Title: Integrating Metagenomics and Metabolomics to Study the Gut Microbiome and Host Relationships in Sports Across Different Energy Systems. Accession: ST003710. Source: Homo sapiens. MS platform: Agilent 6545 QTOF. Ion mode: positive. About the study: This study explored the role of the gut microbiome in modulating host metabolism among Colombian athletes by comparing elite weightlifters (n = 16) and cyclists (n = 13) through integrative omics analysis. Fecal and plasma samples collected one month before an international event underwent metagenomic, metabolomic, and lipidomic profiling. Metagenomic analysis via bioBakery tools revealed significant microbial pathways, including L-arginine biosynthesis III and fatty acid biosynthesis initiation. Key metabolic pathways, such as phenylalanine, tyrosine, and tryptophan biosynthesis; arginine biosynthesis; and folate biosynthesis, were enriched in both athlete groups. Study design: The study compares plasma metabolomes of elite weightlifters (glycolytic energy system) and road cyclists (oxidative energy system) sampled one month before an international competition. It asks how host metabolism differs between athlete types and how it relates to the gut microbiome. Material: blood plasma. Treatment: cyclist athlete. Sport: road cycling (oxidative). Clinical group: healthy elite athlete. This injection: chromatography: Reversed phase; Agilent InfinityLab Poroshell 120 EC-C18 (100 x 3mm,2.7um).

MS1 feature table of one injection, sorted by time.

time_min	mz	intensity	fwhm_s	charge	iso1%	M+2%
0.80	113.964	3.8e3	5	-	-	-
0.80	157.006	2.4e3	18	-	-	-
0.80	141.065	2.4e3	6	-	-	-
0.80	111.008	2.3e3	6	-	-	-
0.80	344.013	2.1e3	8	-	-	-
0.80	300.024	1.7e3	20	-	-	-
0.80	98.097	1.7e3	8	-	-	-
0.80	56.965	1.2e3	9	-	-	-
0.80	101.964	1.2e3	11	-	-	-
0.80	172.029	1.2e3	17	-	-	-
0.80	155.998	1.1e3	18	-	-	-
0.80	248.151	1.1e3	4	-	-	-
0.82	171.022	2.4e3	16	-	-	-
0.82	174.076	1.6e3	6	-	-	-
0.82	115.979	1.5e3	30	-	-	-
0.83	109.064	7.2e3	4	-	-	-
0.83	527.083	5.7e3	4	-	-	-
0.83	137.059	4.9e3	5	-	-	-
0.83	117.057	4.3e3	4	-	-	-
0.83	108.080	3.6e3	5	-	-	-
0.83	819.174	3.6e3	4	1	32	-
0.83	105.044	2.1e3	4	-	-	-
0.83	261.058	2.0e3	5	-	-	-
0.83	122.068	2.0e3	4	-	-	-
0.83	329.096	1.8e3	6	-	-	-
0.83	91.054	1.7e3	3	-	-	-
0.85	114.075	6.1e3	16	-	-	-
0.85	113.107	2.0e3	10	-	-	-
0.85	216.032	1.8e3	4	-	-	-
0.85	133.081	1.5e3	13	-	-	-
0.85	173.001	1.1e3	8	-	-	-
0.87	247.109	3.2e3	13	-	-	-
0.87	304.026	1.1e3	19	-	-	-
0.88	99.092	2.3e3	19	-	-	-
0.88	86.096	1.9e3	8	-	-	-
0.88	100.076	1.0e3	11	-	-	-
0.90	154.050	4.5e3	5	-	-	-
0.90	108.045	4.0e3	6	-	-	-
0.90	1037.020	1.1e3	25	1	72	-
0.92	276.144	3.0e3	6	-	-	-
0.92	257.114	2.6e3	5	-	-	-
0.92	110.060	2.3e3	4	-	-	-
0.93	108.914	1.4e3	13	-	-	-
0.93	448.152	1.3e3	5	-	-	-
0.95	477.104	6.4e3	5	1	25	-
0.95	317.116	1.7e3	5	-	-	-
0.95	148.039	1.7e3	4	-	-	-
0.95	70.065	1.2e3	8	-	-	-
0.95	822.103	1.1e3	6	-	-	-
0.95	92.900	1.0e3	9	-	-	-
0.97	229.170	2.8e3	8	-	-	-
1.00	159.066	2.0e3	5	-	-	-
1.00	144.102	1.8e3	9	-	-	-
1.02	124.051	1.5e3	5	-	-	-
1.02	115.943	1.1e3	8	-	-	-
1.02	193.930	1.1e3	33	-	-	-
1.03	262.166	3.7e3	6	-	-	-
1.05	166.072	2.9e3	6	-	-	-
1.08	90.903	1.9e3	23	-	-	-
1.08	138.964	1.0e3	7	-	-	-
1.10	331.051	1.8e3	26	-	-	-
1.10	294.118	1.6e3	20	-	-	-
1.11	152.057	1.4e3	6	-	-	-
1.11	114.935	1.1e3	18	-	-	-
1.13	77.941	1.4e3	8	-	-	-
1.13	121.072	1.3e3	24	-	-	-
1.15	99.958	1.5e3	24	-	-	-
1.16	151.061	5.4e3	7	-	-	-
1.16	222.112	1.5e3	24	-	-	-
1.16	353.265	1.4e3	5	-	-	-
1.16	294.154	1.3e3	5	-	-	-
1.16	128.107	1.2e3	8	-	-	-
1.16	289.061	1.1e3	5	-	-	-
1.18	110.034	1.2e3	5	-	-	-
1.20	85.945	3.0e3	16	-	-	-
1.25	276.145	1.6e3	6	-	-	-
1.25	79.006	1.3e3	24	-	-	-
1.26	72.946	2.6e3	91	-	-	-
1.28	67.998	1.0e3	12	-	-	-
1.30	181.097	1.3e3	5	-	-	-
1.30	60.995	1.1e3	8	-	-	-
1.31	367.150	1.7e3	9	-	-	-
1.31	75.974	1.5e3	8	-	-	-
1.31	161.078	1.1e3	11	-	-	-
1.33	120.045	4.0e3	7	-	-	-
1.33	192.066	2.3e3	6	-	-	-
1.33	170.914	2.1e3	10	-	-	-
1.35	146.060	7.0e3	6	1	11	-
1.35	136.076	6.3e3	6	1	15	-
1.35	174.055	2.5e3	6	-	-	-
1.36	209.093	3.9e3	6	-	-	-
1.36	117.057	3.1e3	7	-	-	-
1.36	112.051	2.7e3	8	-	-	-
1.36	101.099	1.3e3	5	-	-	-
1.36	73.938	1.1e3	22	-	-	-
1.38	121.105	6.2e3	6	-	-	-
1.38	121.065	3.8e3	7	1	13	-
1.38	79.055	3.4e3	5	-	-	-
1.38	119.090	2.0e3	6	-	-	-
1.38	154.061	1.3e3	6	-	-	-
1.38	520.202	1.3e3	4	-	-	-
1.38	51.023	1.1e3	4	-	-	-
1.39	102.046	7.4e3	6	-	-	-
1.39	105.070	5.3e3	7	-	-	-
1.39	511.089	3.3e3	4	1	23	-
1.39	104.070	3.2e3	7	-	-	-
1.39	149.060	2.6e3	6	-	-	-
1.39	104.077	2.3e3	6	-	-	-
1.39	385.085	1.3e3	4	-	-	-
1.39	104.086	1.2e3	6	-	-	-
1.39	101.039	1.1e3	5	-	-	-
1.41	160.085	6.2e3	13	-	-	-
1.43	137.046	1.2e3	7	-	-	-
1.46	290.161	1.1e3	8	-	-	-
1.49	311.124	1.3e3	6	-	-	-
1.53	75.946	2.3e3	34	-	-	-
1.54	99.958	1.8e3	146	-	-	-
1.54	67.998	1.5e3	5	-	-	-
1.56	89.940	2.4e3	53	-	-	-
1.56	114.091	1.1e3	7	-	-	-
1.56	136.931	1.0e3	10	-	-	-
1.58	56.942	1.1e3	17	-	-	-
1.59	97.007	2.1e3	13	-	-	-
1.61	156.974	1.5e3	17	-	-	-
1.63	160.095	2.6e3	24	-	-	-
1.63	220.118	1.6e3	7	-	-	-
1.63	88.952	1.4e3	50	-	-	-
1.66	290.160	1.9e3	10	-	-	-
1.68	110.071	1.9e3	6	-	-	-
1.68	137.082	1.6e3	7	-	-	-
1.68	96.937	1.2e3	15	-	-	-
1.71	163.062	1.9e3	8	-	-	-
1.71	123.042	1.2e3	5	-	-	-
1.76	180.088	4.4e3	8	-	-	-
1.77	384.115	1.8e3	8	-	-	-
1.77	252.074	1.3e3	6	-	-	-
1.79	71.940	2.9e3	8	-	-	-
1.79	56.050	1.8e3	5	-	-	-
1.81	73.945	5.8e3	135	-	-	-
1.81	100.956	1.5e3	34	-	-	-
1.82	190.873	1.1e3	9	-	-	-
1.84	106.943	3.0e3	59	-	-	-
1.84	173.081	2.6e3	7	-	-	-
1.84	85.028	1.4e3	5	-	-	-
1.86	87.925	1.7e3	5	-	-	-
1.87	144.102	1.3e3	8	-	-	-
1.87	98.951	1.2e3	14	-	-	-
1.87	91.955	1.2e3	14	-	-	-
1.87	460.194	1.0e3	9	-	-	-
1.91	55.935	3.2e3	89	-	-	-
1.92	77.941	1.4e3	18	-	-	-
1.92	121.028	1.2e3	7	-	-	-
1.97	293.116	1.9e3	13	-	-	-
1.99	98.060	4.5e3	7	-	-	-
1.99	102.013	1.3e3	15	-	-	-
1.99	100.075	1.2e3	8	-	-	-
1.99	185.128	1.2e3	6	-	-	-
1.99	70.065	1.0e3	17	-	-	-
2.01	143.118	2.3e3	7	-	-	-
2.01	148.113	1.2e3	12	-	-	-
2.02	156.975	1.4e3	8	-	-	-
2.04	381.298	1.1e3	10	-	-	-
2.05	100.932	1.2e3	9	-	-	-
2.09	114.067	1.2e3	8	-	-	-
2.12	97.953	1.3e3	8	-	-	-
2.12	943.989	1.1e3	15	-	-	-
2.14	924.015	4.2e3	472	-	-	-
2.15	195.113	2.8e3	5	-	-	-
2.15	88.942	1.3e3	30	-	-	-
2.15	136.909	1.2e3	14	-	-	-
2.17	98.060	1.4e3	6	-	-	-
2.19	72.961	1.5e3	446	-	-	-
2.20	91.955	1.2e3	11	-	-	-
2.22	72.954	2.5e3	384	-	-	-
2.22	93.984	2.5e3	17	-	-	-
2.22	121.072	1.3e3	148	-	-	-
2.22	71.950	1.2e3	53	-	-	-
2.22	225.131	1.1e3	20	-	-	-
2.25	165.055	1.8e3	4	-	-	-
2.25	86.937	1.1e3	12	-	-	-
2.27	118.097	1.1e3	17	-	-	-
2.30	138.964	1.0e3	14	-	-	-
2.34	114.091	4.2e3	6	-	-	-
2.34	181.072	2.8e3	5	-	-	-
2.35	124.050	3.2e3	6	-	-	-
2.37	194.118	4.5e3	106	-	-	-
2.37	959.964	1.5e3	39	-	-	-
2.40	118.942	1.3e3	13	-	-	-
2.42	136.062	1.6e3	5	-	-	-
2.42	76.943	1.1e3	16	-	-	-
2.45	77.039	2.5e3	8	-	-	-
2.45	157.076	1.2e3	5	-	-	-
2.47	189.100	5.3e3	5	-	-	-
2.47	116.050	5.3e3	5	-	-	-
2.47	103.054	5.1e3	5	-	-	-
2.47	463.106	4.5e3	4	-	-	-
2.47	127.055	4.2e3	5	-	-	-
2.47	550.098	3.9e3	5	1	33	-
2.47	105.070	3.6e3	5	-	-	-
2.47	409.188	2.7e3	5	-	-	-
